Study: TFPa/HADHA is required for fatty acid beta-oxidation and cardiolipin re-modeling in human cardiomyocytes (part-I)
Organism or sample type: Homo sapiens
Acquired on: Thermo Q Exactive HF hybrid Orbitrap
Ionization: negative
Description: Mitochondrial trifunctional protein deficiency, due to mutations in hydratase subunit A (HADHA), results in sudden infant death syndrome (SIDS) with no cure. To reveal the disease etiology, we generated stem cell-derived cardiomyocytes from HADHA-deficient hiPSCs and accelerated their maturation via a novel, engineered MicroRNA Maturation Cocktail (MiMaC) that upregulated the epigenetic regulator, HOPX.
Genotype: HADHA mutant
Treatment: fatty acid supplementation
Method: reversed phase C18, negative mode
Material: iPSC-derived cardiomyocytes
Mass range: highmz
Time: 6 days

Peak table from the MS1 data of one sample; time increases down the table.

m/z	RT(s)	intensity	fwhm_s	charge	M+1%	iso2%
1279.826	340	1.7e4	4	1	71	-
1616.103	340	1.6e4	2	-	-	-
1532.149	341	2.8e4	3	1	80	-
1515.069	341	2.0e4	4	-	-	-
1491.053	341	7.7e4	4	-	-	-
1550.092	341	6.3e4	8	-	-	-
1397.084	341	4.1e4	8	-	-	-
1534.104	341	2.6e4	1	-	-	-
1399.091	341	2.2e4	4	-	-	-
1303.067	341	9.1e4	3	1	88	99
1614.209	341	7.3e4	4	-	-	-
1587.160	341	5.9e4	6	-	-	-
1472.053	341	3.7e4	2	1	99	82
1508.160	341	2.7e4	3	1	99	-
1371.065	341	2.2e4	4	1	81	59
1597.198	341	1.9e4	3	-	-	-
1329.083	341	1.8e4	3	-	-	-
1539.151	342	1.0e5	7	1	26	-
1600.190	342	3.5e4	4	1	82	-
1584.175	342	1.5e4	4	-	-	-
1556.146	342	8.4e4	5	1	43	-
1619.140	342	4.2e4	6	-	-	-
1558.171	342	2.6e4	3	1	89	99
1615.211	343	6.2e4	4	-	-	-
1637.158	343	1.6e4	2	-	-	-
1572.183	343	5.8e4	5	1	84	-
1292.079	343	3.3e4	4	1	35	-
1665.228	343	4.1e4	3	-	-	-
1208.004	343	1.7e4	2	-	-	-
1650.209	343	1.7e4	3	1	109	-
1576.206	344	7.1e4	4	1	84	-
1668.220	344	7.1e4	3	1	105	-
1570.141	344	7.1e4	9	1	90	-
1640.226	344	5.7e4	4	-	-	-
1549.195	344	4.3e4	5	-	-	-
1664.226	344	3.9e4	3	-	-	-
1666.232	344	3.3e4	4	1	59	-
1567.161	344	3.3e4	5	-	-	-
1630.195	344	3.2e4	9	1	92	-
1533.122	344	2.3e4	6	-	-	-
1654.205	344	2.2e4	4	-	-	-
1583.169	344	2.1e4	3	-	-	-
1622.117	344	1.8e4	6	-	-	-
1657.217	344	1.8e4	4	-	-	-
1525.173	344	5.5e4	5	-	-	-
1598.211	344	3.3e4	5	1	90	-
1626.213	344	2.5e4	2	1	120	-
1672.196	344	2.5e4	6	1	56	-
1750.220	344	1.6e4	4	1	102	-
1682.233	344	1.2e5	3	1	98	71
1641.228	344	5.2e4	3	-	-	-
1670.224	344	4.3e4	3	-	-	-
1658.200	344	3.1e4	3	1	88	-
1508.107	344	2.4e4	4	-	-	-
1644.146	345	7.7e4	5	-	-	-
1211.042	345	4.4e4	2	1	86	41
1558.139	345	2.2e4	4	1	117	-
1531.122	345	8.5e4	6	1	41	-
1401.048	345	2.8e4	2	-	-	-
1395.098	345	2.7e4	3	1	46	-
1653.203	345	2.2e4	5	-	-	-
1656.206	345	1.9e4	7	-	-	-
1648.138	345	3.1e4	4	-	-	-
1630.137	345	2.7e4	3	-	-	-
1580.154	345	1.2e5	6	1	67	-
1645.151	345	7.8e4	5	1	78	-
1551.097	345	5.7e4	8	-	-	-
1605.171	345	3.9e4	6	-	-	-
1490.151	345	3.4e4	5	-	-	-
1511.175	345	2.8e4	2	-	-	-
1601.156	345	1.9e4	2	-	-	-
1662.163	345	1.7e4	3	-	-	-
1671.185	345	3.7e4	4	-	-	-
1560.191	345	3.3e4	3	1	84	-
1540.071	345	2.6e4	1	-	-	-
1394.094	345	2.6e4	3	-	-	-
1609.167	345	1.9e4	4	-	-	-
1574.210	346	5.9e4	6	1	105	-
1593.193	346	4.7e4	4	-	-	-
1647.139	346	4.2e4	4	-	-	-
1632.200	346	3.1e4	5	-	-	-
1335.101	346	2.9e4	2	-	-	-
1363.947	346	2.8e4	4	1	83	-
1698.228	346	2.7e4	4	-	-	-
1360.112	346	2.5e4	2	1	83	45
1501.167	346	2.4e4	5	-	-	-
1687.212	346	1.9e4	3	-	-	-
1527.178	346	2.4e4	3	-	-	-
1448.043	346	8.7e4	3	1	97	-
1489.139	346	8.3e4	9	-	-	-
1534.144	346	4.1e4	5	1	80	-
1334.097	346	3.9e4	2	-	-	-
1526.177	346	3.7e4	4	-	-	-
1516.167	346	3.0e4	2	-	-	-
1699.233	346	2.7e4	3	1	85	77
1540.087	346	2.0e4	1	-	-	-
1336.106	346	1.6e4	2	1	28	-
1536.194	346	1.0e5	3	1	109	45
1619.220	346	9.3e4	4	1	48	23
1419.068	346	2.8e4	4	-	-	-
